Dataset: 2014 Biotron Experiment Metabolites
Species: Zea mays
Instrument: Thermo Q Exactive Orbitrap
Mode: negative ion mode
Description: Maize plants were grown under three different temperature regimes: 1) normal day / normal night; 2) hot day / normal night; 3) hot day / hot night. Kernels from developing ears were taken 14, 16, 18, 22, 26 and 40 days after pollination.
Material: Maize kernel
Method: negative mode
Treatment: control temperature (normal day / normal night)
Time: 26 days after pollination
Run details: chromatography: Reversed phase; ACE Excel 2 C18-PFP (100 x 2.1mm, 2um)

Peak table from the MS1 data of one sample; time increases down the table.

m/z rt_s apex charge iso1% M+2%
183.934 1022 2.7e5 - - -
97.040 1022 2.6e5 - - -
142.024 1022 2.6e5 - - -
194.047 1022 2.6e5 - - -
139.944 1022 2.5e5 - - -
171.055 1022 2.3e5 - - -
135.044 1022 2.3e5 - - -
185.046 1022 2.2e5 - - -
164.939 1022 2.1e5 - - -
163.062 1022 2.1e5 - - -
123.950 1022 2.0e5 - - -
186.934 1022 2.0e5 - - -
171.042 1022 1.8e5 - - -
183.067 1022 1.8e5 - - -
135.020 1022 1.8e5 - - -
185.070 1022 1.7e5 - - -
183.031 1022 1.6e5 - - -
82.040 1022 1.6e5 - - -
178.955 1022 1.6e5 - - -
96.009 1022 1.5e5 - - -
147.044 1022 1.4e5 - - -
202.929 1022 1.3e5 - - -
84.022 1022 1.3e5 - - -
197.950 1022 1.3e5 - - -
162.031 1022 1.2e5 - - -
77.014 1022 1.2e5 - - -
210.078 1022 1.2e5 - - -
145.931 1022 1.2e5 - - -
169.015 1022 1.1e5 - - -
122.942 1022 1.1e5 - - -
177.041 1022 1.1e5 - - -
228.932 1022 1.0e5 - - -
158.939 1022 9.8e4 - - -
187.049 1022 9.1e4 - - -
225.089 1022 8.7e4 - - -
187.073 1022 8.6e4 - - -
123.044 1022 8.6e4 - - -
140.046 1022 8.5e4 - - -
212.058 1022 8.2e4 - - -
174.030 1022 8.2e4 - - -
109.015 1022 8.0e4 - - -
226.952 1022 7.9e4 - - -
199.929 1022 7.4e4 - - -
185.034 1022 6.8e4 - - -
173.083 1022 6.3e4 - - -
163.968 1022 6.0e4 - - -
223.953 1022 5.7e4 - - -
153.960 1022 5.2e4 - - -
123.007 1022 5.1e4 - - -
100.933 1022 4.8e4 - - -
111.033 1022 4.7e4 - - -
173.976 1022 4.4e4 - - -
235.926 1022 4.3e4 - - -
201.041 1022 4.1e4 - - -
121.004 1022 3.4e5 - - -
94.041 1022 3.0e5 - - -
159.043 1022 1.2e5 - - -
197.070 1022 1.0e5 - - -
140.952 1022 9.9e4 - - -
136.039 1022 8.6e4 - - -
187.941 1022 8.4e4 - - -
176.963 1022 6.9e4 - - -
137.952 1022 5.6e4 - - -
222.078 1022 4.8e4 - - -
164.963 1022 3.9e4 - - -
108.056 1022 4.1e5 - - -
143.049 1022 4.0e5 - - -
82.017 1022 3.9e5 - - -
125.035 1022 3.1e5 - - -
93.033 1022 3.0e5 - - -
146.060 1022 1.7e5 - - -
162.054 1022 1.6e5 - - -
153.033 1022 1.3e5 - - -
182.059 1022 1.2e5 - - -
113.035 1022 1.1e5 - - -
128.036 1022 9.4e4 - - -
162.948 1022 9.1e4 - - -
112.006 1022 7.1e4 - - -
265.067 1022 5.4e4 - - -
227.948 1022 4.5e4 - - -
208.953 1023 6.0e4 - - -
188.034 1023 4.7e4 - - -
96.032 1023 3.5e5 - - -
170.055 1023 5.9e4 - - -
143.984 1023 5.9e4 - - -
88.006 1024 3.7e5 - - -
98.012 1024 8.5e4 - - -
133.004 1024 3.9e4 - - -
124.924 1024 6.7e4 - - -
126.922 1024 6.3e4 - - -
162.982 1024 6.2e4 - - -
200.937 1024 3.5e4 - - -
182.950 1024 3.3e4 - - -
83.001 1025 6.7e4 - - -
80.974 1025 2.0e5 - - -
203.936 1025 4.9e4 - - -
138.067 1025 4.8e4 - - -
121.047 1025 4.6e4 - - -
104.038 1025 2.3e5 - - -
105.022 1025 3.6e4 - - -
85.004 1026 3.4e5 - - -
184.942 1026 1.0e5 - - -
82.029 1026 9.9e4 - - -
110.012 1026 7.7e4 - - -
130.005 1026 4.8e4 - - -
169.047 1026 4.2e4 - - -
148.040 1026 3.8e4 - - -
103.025 1026 3.4e4 - - -
87.019 1026 2.3e5 - - -
118.017 1026 1.3e5 - - -
128.038 1026 1.1e5 - - -
93.045 1026 1.0e5 - - -
116.038 1026 5.7e4 - - -
116.022 1026 4.5e4 - - -
82.971 1027 7.7e4 - - -
103.920 1027 3.8e4 - - -
164.940 1028 4.2e5 - - -
151.018 1028 3.9e5 - - -
108.032 1028 3.9e5 - - -
171.031 1028 3.9e5 - - -
174.042 1028 3.9e5 - - -
137.015 1028 3.8e5 - - -
99.925 1028 3.8e5 - - -
207.043 1028 3.8e5 - - -
153.021 1028 3.7e5 - - -
117.950 1028 3.7e5 - - -
117.046 1028 3.7e5 - - -
143.025 1028 3.6e5 - - -
128.038 1028 3.6e5 - - -
193.052 1028 3.6e5 - - -
184.027 1028 3.5e5 - - -
193.027 1028 3.5e5 - - -
156.056 1028 3.5e5 - - -
183.031 1028 3.4e5 - - -
106.028 1028 3.3e5 - - -
169.016 1028 3.3e5 - - -
136.027 1028 3.3e5 - - -
136.015 1028 3.3e5 - - -
170.036 1028 3.1e5 - - -
193.039 1028 3.1e5 - - -
157.016 1028 3.1e5 - - -
205.052 1028 3.1e5 - - -
149.953 1028 3.0e5 - - -
197.058 1028 3.0e5 - - -
184.038 1028 3.0e5 - - -
180.044 1028 3.0e5 - - -
171.043 1028 2.9e5 - - -
150.948 1028 2.9e5 - - -
195.042 1028 2.9e5 - - -
185.058 1028 2.9e5 - - -
129.046 1028 2.9e5 - - -
198.042 1028 2.8e5 - - -
185.047 1028 2.8e5 - - -
136.945 1028 2.8e5 - - -
123.031 1028 2.8e5 - - -
186.042 1028 2.8e5 - - -
168.020 1028 2.8e5 - - -
181.040 1028 2.7e5 - - -
138.937 1028 2.7e5 - - -
208.063 1028 2.7e5 - - -
161.940 1028 2.6e5 - - -
209.058 1028 2.6e5 - - -
173.058 1028 2.6e5 - - -
162.042 1028 2.6e5 - - -
157.028 1028 2.5e5 - - -
147.948 1028 2.5e5 - - -
131.024 1028 2.5e5 - - -
192.044 1028 2.5e5 - - -
168.056 1028 2.5e5 - - -
110.942 1028 2.4e5 - - -
156.021 1028 2.4e5 - - -
157.040 1028 2.4e5 - - -
182.036 1028 2.4e5 - - -
103.030 1028 2.3e5 - - -
147.020 1028 2.3e5 - - -
148.956 1028 2.3e5 - - -
178.041 1028 2.3e5 - - -
168.934 1028 2.2e5 - - -
134.953 1028 2.2e5 - - -
159.961 1028 2.2e5 - - -
221.058 1028 2.2e5 - - -
147.961 1028 2.1e5 - - -
112.015 1028 2.1e5 - - -
197.046 1028 2.1e5 - - -
165.948 1028 2.1e5 - - -
111.938 1028 2.1e5 - - -
195.031 1028 2.0e5 - - -
174.054 1028 2.0e5 - - -
172.051 1028 2.0e5 - - -
166.029 1028 2.0e5 - - -
155.049 1028 2.0e5 - - -
166.943 1028 2.0e5 - - -
194.035 1028 2.0e5 - - -
157.919 1028 2.0e5 - - -
180.057 1028 1.9e5 - - -
186.054 1028 1.9e5 - - -
104.001 1028 1.9e5 - - -
172.027 1028 1.9e5 - - -
163.955 1028 1.9e5 - - -
195.067 1028 1.8e5 - - -
